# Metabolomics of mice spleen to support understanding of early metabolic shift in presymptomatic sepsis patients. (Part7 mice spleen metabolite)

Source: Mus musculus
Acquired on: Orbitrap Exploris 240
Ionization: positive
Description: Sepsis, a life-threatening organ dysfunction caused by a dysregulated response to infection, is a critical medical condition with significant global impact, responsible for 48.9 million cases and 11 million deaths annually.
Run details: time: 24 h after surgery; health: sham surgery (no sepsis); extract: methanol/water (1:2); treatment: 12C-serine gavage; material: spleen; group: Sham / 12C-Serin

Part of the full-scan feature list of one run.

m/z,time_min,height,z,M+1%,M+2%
730.836,5.61,3.5e5,-,-,-
260.160,5.62,2.8e6,-,-,-
801.452,5.62,1.8e6,-,-,-
418.230,5.62,5.3e5,-,-,-
282.142,5.62,4.8e5,-,-,-
242.150,5.62,4.6e5,-,-,-
630.008,5.62,4.4e5,3,78,-
803.854,5.62,4.2e5,-,-,-
545.307,5.62,4.2e5,-,-,-
406.201,5.62,3.7e5,-,-,-
382.163,5.62,3.2e5,-,-,-
804.054,5.62,3.1e5,-,-,-
801.251,5.63,2.4e6,-,-,-
801.051,5.63,1.9e6,1,14,-
283.129,5.63,1.6e6,-,-,-
485.359,5.63,1.4e6,-,-,-
801.652,5.63,1.2e6,-,-,-
800.850,5.63,9.3e5,1,69,-
318.166,5.63,8.8e5,-,-,-
671.135,5.63,8.3e5,2,49,-
157.133,5.63,6.4e5,-,-,-
225.121,5.63,5.7e5,-,-,-
321.099,5.63,5.3e5,-,-,-
522.294,5.63,4.2e5,3,77,-
685.391,5.63,3.6e5,2,44,-
667.877,5.63,3.4e5,-,-,-
667.710,5.63,3.3e5,3,96,-
804.255,5.63,3.0e5,-,-,-
496.256,5.64,2.8e6,2,52,-
786.049,5.64,1.7e6,-,-,-
785.246,5.64,1.7e6,1,53,-
384.686,5.64,1.0e6,2,43,-
442.199,5.64,1.0e6,2,40,-
290.171,5.64,9.1e5,-,-,-
670.884,5.64,7.1e5,2,99,-
654.874,5.64,6.8e5,-,-,-
316.212,5.64,6.7e5,-,-,-
347.177,5.64,6.4e5,2,44,-
291.074,5.64,5.7e5,-,-,-
654.707,5.64,5.6e5,-,-,-
340.198,5.64,3.7e5,-,-,-
719.861,5.64,3.7e5,-,-,-
655.041,5.64,3.3e5,-,-,-
630.130,5.64,3.3e5,-,-,-
275.100,5.65,3.1e6,1,13,-
320.182,5.65,2.5e6,1,14,-
505.229,5.65,2.4e6,-,-,-
302.196,5.65,2.1e6,-,-,-
136.076,5.65,2.0e6,-,-,-
342.164,5.65,1.2e6,-,-,-
399.266,5.65,1.0e6,2,44,-
688.894,5.65,7.3e5,-,-,-
236.092,5.65,6.0e5,-,-,-
475.288,5.65,4.4e5,-,-,-
284.161,5.65,4.2e5,-,-,-
688.644,5.65,3.8e5,2,123,-
850.498,5.65,3.4e5,2,63,-
692.043,5.66,2.1e6,3,126,-
331.234,5.66,1.6e6,-,-,-
286.176,5.66,1.3e6,-,-,-
324.192,5.66,1.0e6,-,-,-
306.179,5.66,7.9e5,2,37,-
542.837,5.66,7.7e5,2,70,-
519.535,5.66,3.5e5,-,-,-
547.309,5.66,3.5e5,-,-,-
409.208,5.67,2.9e6,1,24,-
133.086,5.67,9.7e5,-,-,-
89.060,5.67,9.5e5,-,-,-
319.140,5.67,8.9e5,-,-,-
217.105,5.67,6.9e5,-,-,-
379.209,5.67,5.4e5,-,-,-
317.210,5.67,4.8e5,-,-,-
303.132,5.67,4.7e5,-,-,-
274.176,5.67,4.3e5,-,-,-
611.351,5.67,4.2e5,-,-,-
599.123,5.67,4.2e5,-,-,-
449.790,5.67,3.4e5,-,-,-
345.212,5.67,3.3e5,-,-,-
608.314,5.67,3.2e5,3,69,-
177.112,5.67,3.2e5,-,-,-
519.285,5.67,3.1e5,-,-,-
241.116,5.68,3.1e6,-,-,-
359.240,5.68,1.6e6,-,-,-
401.287,5.68,1.3e6,1,17,-
173.128,5.68,1.2e6,-,-,-
132.102,5.68,1.2e6,-,-,-
948.050,5.68,1.1e6,-,-,-
401.240,5.68,1.0e6,-,-,-
201.123,5.68,1.0e6,-,-,-
358.205,5.68,7.3e5,3,64,-
382.245,5.68,5.5e5,-,-,-
357.213,5.68,5.1e5,-,-,-
189.123,5.68,4.5e5,-,-,-
744.438,5.68,4.5e5,2,64,-
768.822,5.68,3.7e5,-,-,-
294.145,5.68,3.6e5,-,-,-
301.116,5.68,3.6e5,-,-,-
319.059,5.68,3.5e5,-,-,-
475.312,5.68,3.4e5,-,-,-
947.298,5.69,2.5e6,2,77,-
947.548,5.69,2.5e6,1,8,-
757.839,5.69,2.4e6,1,46,-
292.133,5.69,2.3e6,-,-,-
758.641,5.69,2.1e6,-,-,-
947.047,5.69,1.1e6,-,-,-
496.628,5.69,8.1e5,3,82,-
346.137,5.69,6.2e5,-,-,-
631.868,5.69,6.2e5,3,74,-
632.035,5.69,5.0e5,-,-,-
331.198,5.69,4.3e5,-,-,-
762.436,5.69,4.2e5,-,-,-
269.653,5.69,4.1e5,-,-,-
296.653,5.69,4.0e5,-,-,-
760.844,5.69,3.4e5,-,-,-
762.637,5.69,3.4e5,-,-,-
769.224,5.69,3.2e5,-,-,-
419.242,5.71,4.3e5,-,-,-
345.250,5.71,4.0e5,-,-,-
437.250,5.71,3.9e5,-,-,-
608.972,5.71,3.6e5,3,71,-
233.150,5.72,2.0e6,-,-,-
318.202,5.72,1.9e6,-,-,-
478.808,5.72,4.4e5,-,-,-
565.260,5.72,4.0e5,-,-,-
213.160,5.72,3.9e5,-,-,-
640.368,5.72,3.6e5,-,-,-
515.283,5.72,3.5e5,-,-,-
72.081,5.73,2.5e6,-,-,-
225.121,5.73,1.7e6,-,-,-
778.250,5.73,1.6e6,-,-,-
778.652,5.73,1.2e6,-,-,-
104.071,5.73,9.4e5,-,-,-
783.444,5.73,7.6e5,1,42,-
406.274,5.73,6.8e5,-,-,-
778.854,5.73,5.4e5,-,-,-
352.198,5.73,4.8e5,-,-,-
972.560,5.73,4.4e5,2,85,-
530.282,5.73,4.1e5,-,-,-
430.302,5.73,3.5e5,-,-,-
648.877,5.73,3.1e5,-,-,-
599.677,5.74,2.8e6,3,94,-
768.240,5.74,2.3e6,-,-,-
340.198,5.74,2.3e6,1,16,-
960.048,5.74,2.0e6,-,-,-
959.798,5.74,1.8e6,2,75,-
768.040,5.74,1.6e6,-,-,-
768.441,5.74,1.6e6,-,-,-
268.127,5.74,1.6e6,-,-,-
783.844,5.74,1.5e6,-,-,-
778.451,5.74,1.5e6,-,-,-
229.118,5.74,1.4e6,-,-,-
783.644,5.74,1.2e6,-,-,-
784.045,5.74,9.7e5,-,-,-
767.839,5.74,8.8e5,1,52,-
768.642,5.74,8.6e5,-,-,-
959.547,5.74,8.5e5,1,87,-
317.161,5.74,7.8e5,-,-,-
784.246,5.74,7.6e5,-,-,-
654.029,5.74,7.2e5,3,107,-
562.315,5.74,7.2e5,2,54,-
778.049,5.74,6.8e5,1,50,-
228.134,5.74,5.4e5,-,-,-
652.709,5.74,5.0e5,3,124,-
972.811,5.74,4.9e5,-,-,-
346.197,5.74,4.7e5,-,-,-
308.158,5.74,4.5e5,-,-,-
630.350,5.74,4.5e5,3,120,-
486.733,5.74,3.1e5,-,-,-
187.108,5.74,3.0e5,-,-,-
442.267,5.75,2.7e6,2,47,-
883.527,5.75,2.5e6,2,92,-
607.327,5.75,2.2e6,3,96,-
442.518,5.75,2.1e6,2,29,-
596.681,5.75,1.6e6,3,100,-
65.522,5.75,1.2e6,-,-,-
384.772,5.75,1.2e6,2,63,-
606.991,5.75,1.1e6,-,-,-
373.281,5.75,6.5e5,1,26,-
614.654,5.75,5.2e5,-,-,-
485.236,5.75,4.5e5,-,-,-
380.193,5.75,3.2e5,-,-,-
800.260,5.76,3.1e6,-,-,-
799.458,5.76,2.6e6,1,55,-
582.300,5.76,1.1e6,1,32,-
666.717,5.76,9.9e5,3,72,-
804.055,5.76,8.8e5,-,-,-
666.550,5.76,8.7e5,3,102,-
275.124,5.76,8.4e5,-,-,-
788.650,5.76,7.6e5,-,-,-
788.450,5.76,7.0e5,-,-,-
804.255,5.76,6.9e5,-,-,-
788.249,5.76,6.6e5,-,-,-
803.854,5.76,6.3e5,-,-,-
802.462,5.76,6.2e5,-,-,-
810.442,5.76,5.9e5,-,-,-
810.643,5.76,5.6e5,-,-,-
425.222,5.76,5.6e5,2,57,-
311.124,5.76,4.7e5,-,-,-
810.843,5.76,4.6e5,-,-,-
804.456,5.76,4.3e5,-,-,-
360.870,5.76,4.0e5,3,65,-
233.095,5.76,3.3e5,-,-,-
788.853,5.76,3.1e5,-,-,-
810.240,5.76,3.0e5,-,-,-
281.150,5.77,2.8e6,1,14,7
162.076,5.77,1.0e6,-,-,-
283.126,5.77,8.6e5,-,-,-
466.751,5.77,6.1e5,2,51,-
811.044,5.77,4.6e5,-,-,-
666.384,5.77,4.0e5,-,-,-
595.325,5.78,3.1e6,2,64,-
567.293,5.78,7.7e5,2,60,-
412.219,5.78,7.6e5,-,-,-
360.213,5.78,6.0e5,-,-,-
292.130,5.78,4.5e5,-,-,-
393.225,5.78,3.6e5,-,-,-
614.944,5.78,3.3e5,-,-,-
259.105,5.79,2.6e6,1,13,-
473.240,5.79,2.3e6,-,-,-
282.142,5.79,1.8e6,1,12,-
242.100,5.79,1.1e6,-,-,-
373.208,5.79,6.3e5,-,-,-
612.820,5.79,4.5e5,-,-,-
290.171,5.79,4.1e5,-,-,-
482.765,5.79,3.7e5,-,-,-
487.275,5.79,3.4e5,-,-,-
275.079,5.79,3.4e5,-,-,-
269.160,5.79,3.4e5,-,-,-
337.048,5.79,3.2e5,-,-,-
90.055,5.79,3.0e5,-,-,-
404.229,5.80,2.1e6,1,20,-
240.079,5.80,9.2e5,-,-,-
333.156,5.80,6.9e5,-,-,-
643.340,5.80,4.5e5,-,-,-
136.076,5.82,1.9e6,-,-,-
460.751,5.82,1.3e6,2,56,-
218.079,5.82,9.4e5,-,-,-
137.060,5.82,9.2e5,-,-,-
379.197,5.82,6.9e5,-,-,-
927.044,5.82,5.9e5,2,87,-
636.337,5.82,4.8e5,-,-,-
104.053,5.82,4.6e5,-,-,-
206.139,5.82,4.5e5,-,-,-
464.275,5.82,4.4e5,-,-,-
544.235,5.82,4.1e5,-,-,-
331.198,5.82,3.9e5,-,-,-
384.115,5.82,3.3e5,-,-,-
404.193,5.83,1.4e6,1,20,-
400.198,5.83,9.0e5,1,28,-
288.192,5.83,6.1e5,-,-,-
652.854,5.83,4.6e5,-,-,-
697.050,5.83,4.2e5,-,-,-
414.253,5.83,3.9e5,2,40,-
666.115,5.83,3.3e5,-,-,-
782.453,5.84,2.5e6,-,-,-
782.252,5.84,2.4e6,-,-,-
782.653,5.84,1.7e6,-,-,-
143.118,5.84,1.6e6,-,-,-
297.145,5.84,1.3e6,-,-,-
782.854,5.84,1.2e6,-,-,-
782.052,5.84,1.1e6,1,48,-
468.275,5.84,8.5e5,2,62,-
211.105,5.84,7.2e5,-,-,-
919.046,5.84,6.1e5,2,91,-
460.027,5.84,5.4e5,-,-,-
398.228,5.84,5.3e5,-,-,-
460.278,5.84,4.9e5,-,-,-
705.392,5.84,4.6e5,3,121,-
171.113,5.84,4.4e5,-,-,-
384.716,5.84,3.7e5,2,49,-
652.604,5.84,3.0e5,2,104,-
431.219,5.85,2.7e6,2,43,-
247.129,5.85,1.8e6,-,-,-
425.239,5.85,1.6e6,-,-,-
308.158,5.85,1.1e6,1,12,-
245.090,5.85,1.0e6,-,-,-
886.845,5.85,5.9e5,3,151,-
300.155,5.85,4.2e5,-,-,-
397.231,5.85,3.9e5,-,-,-
510.290,5.85,3.7e5,-,-,-
546.288,5.85,3.5e5,-,-,-
413.237,5.85,3.2e5,-,-,-
185.128,5.86,2.2e6,1,9,-
661.321,5.86,2.1e6,-,-,-
303.064,5.86,9.9e5,-,-,-
595.344,5.86,9.9e5,2,57,-
204.136,5.86,9.7e5,-,-,-
802.662,5.86,7.6e5,-,-,-
802.462,5.86,7.2e5,-,-,-
241.095,5.86,7.0e5,-,-,-
802.863,5.86,7.0e5,-,-,-
459.190,5.86,6.5e5,-,-,-
104.071,5.86,5.5e5,-,-,-
853.162,5.86,4.9e5,3,111,-
803.064,5.86,3.4e5,-,-,-
173.092,5.86,3.3e5,-,-,-
768.426,5.86,3.0e5,-,-,-
802.261,5.86,3.0e5,-,-,-
373.244,5.86,3.0e5,-,-,-
642.043,5.87,2.4e6,3,97,-
274.176,5.87,1.0e6,-,-,-
401.287,5.87,5.6e5,-,-,-
459.748,5.87,4.0e5,-,-,-
737.397,5.87,3.8e5,-,-,-
751.071,5.87,3.0e5,-,-,-
435.281,5.88,1.2e6,-,-,-
531.775,5.88,7.8e5,-,-,-
215.139,5.88,6.8e5,-,-,-
502.257,5.88,4.6e5,-,-,-
585.851,5.88,4.3e5,-,-,-
235.111,5.88,3.4e5,-,-,-
300.217,5.88,3.1e5,-,-,-
255.131,5.89,2.0e6,1,12,-
306.145,5.89,1.6e6,-,-,-
384.772,5.89,1.5e6,2,47,-
381.211,5.89,8.3e5,-,-,-
256.850,5.89,4.9e5,-,-,-
312.153,5.89,3.3e5,-,-,-
460.615,5.89,3.0e5,-,-,-
424.699,5.90,3.0e6,2,44,-
547.809,5.90,1.3e6,2,55,-
333.192,5.90,9.9e5,1,15,-
393.212,5.90,4.3e5,-,-,-
300.192,5.90,4.0e5,-,-,-
792.449,5.91,3.2e6,-,-,-
660.208,5.91,2.9e6,3,74,-
792.650,5.91,2.0e6,-,-,-
791.848,5.91,1.8e6,1,45,-
281.099,5.91,1.7e6,1,12,-
660.042,5.91,1.6e6,2,130,-
660.710,5.91,1.4e6,-,-,-
734.743,5.91,1.1e6,3,104,-
320.124,5.91,1.1e6,-,-,-
594.026,5.91,8.8e5,3,98,-
253.128,5.91,7.2e5,-,-,-
730.386,5.91,7.1e5,3,118,-
318.202,5.91,4.7e5,-,-,-
550.117,5.91,4.1e5,-,-,-
550.317,5.91,3.9e5,-,-,-
528.788,5.91,3.8e5,2,62,-
661.044,5.91,3.8e5,-,-,-
269.160,5.91,3.1e5,-,-,-
669.195,5.91,3.1e5,3,61,-
669.362,5.91,3.0e5,-,-,-
803.031,5.91,3.0e5,-,-,-
373.281,5.93,2.3e6,1,20,-
794.851,5.93,8.0e5,-,-,-
795.052,5.93,8.0e5,-,-,-
662.712,5.93,7.3e5,-,-,-
662.544,5.93,6.5e5,3,96,-
304.187,5.93,6.4e5,-,-,-
795.253,5.93,5.5e5,-,-,-
330.179,5.93,5.5e5,-,-,-
436.237,5.93,5.2e5,2,52,-
474.268,5.93,4.2e5,-,-,-
665.723,5.93,3.9e5,3,98,-
795.453,5.93,3.4e5,-,-,-
663.047,5.93,3.0e5,-,-,-
662.377,5.93,3.0e5,-,-,-
439.224,5.94,2.0e6,2,47,-
304.150,5.94,1.8e6,-,-,-
345.145,5.94,7.2e5,-,-,-
466.273,5.94,6.4e5,-,-,-
276.180,5.94,5.5e5,-,-,-
481.743,5.94,5.2e5,-,-,-
293.191,5.94,4.6e5,-,-,-
794.651,5.94,4.6e5,1,38,53
159.102,5.94,3.5e5,-,-,-
461.334,5.95,1.9e6,-,-,-
253.152,5.95,1.7e6,-,-,-
261.090,5.95,1.5e6,-,-,-
313.122,5.95,1.3e6,1,14,-
476.248,5.95,9.6e5,2,50,-
213.160,5.95,4.9e5,-,-,-
393.266,5.95,3.9e5,2,47,-
246.091,5.95,3.7e5,-,-,-
365.182,5.96,1.2e6,2,38,-
199.144,5.96,1.1e6,-,-,-
310.174,5.96,1.1e6,-,-,-
442.748,5.96,1.0e6,2,53,-
518.355,5.96,7.4e5,-,-,-
361.198,5.97,1.4e6,-,-,-
334.161,5.97,9.2e5,-,-,-
462.288,5.97,9.0e5,2,46,-
580.692,5.97,8.1e5,3,82,-
325.139,5.97,8.0e5,-,-,-
532.288,5.97,7.1e5,-,-,-
540.179,5.97,4.9e5,-,-,-
692.706,5.97,4.1e5,-,-,-
250.094,5.97,3.7e5,-,-,-
666.863,5.97,3.3e5,-,-,-
617.705,5.98,3.0e6,3,107,-
503.543,5.98,2.6e6,2,58,-
503.793,5.98,2.6e6,-,-,-
678.381,5.98,1.2e6,3,94,-
283.126,5.98,1.1e6,-,-,-
689.027,5.98,9.4e5,3,96,-
463.530,5.98,7.9e5,2,59,-
504.294,5.98,7.2e5,-,-,-
333.143,5.98,7.0e5,-,-,-
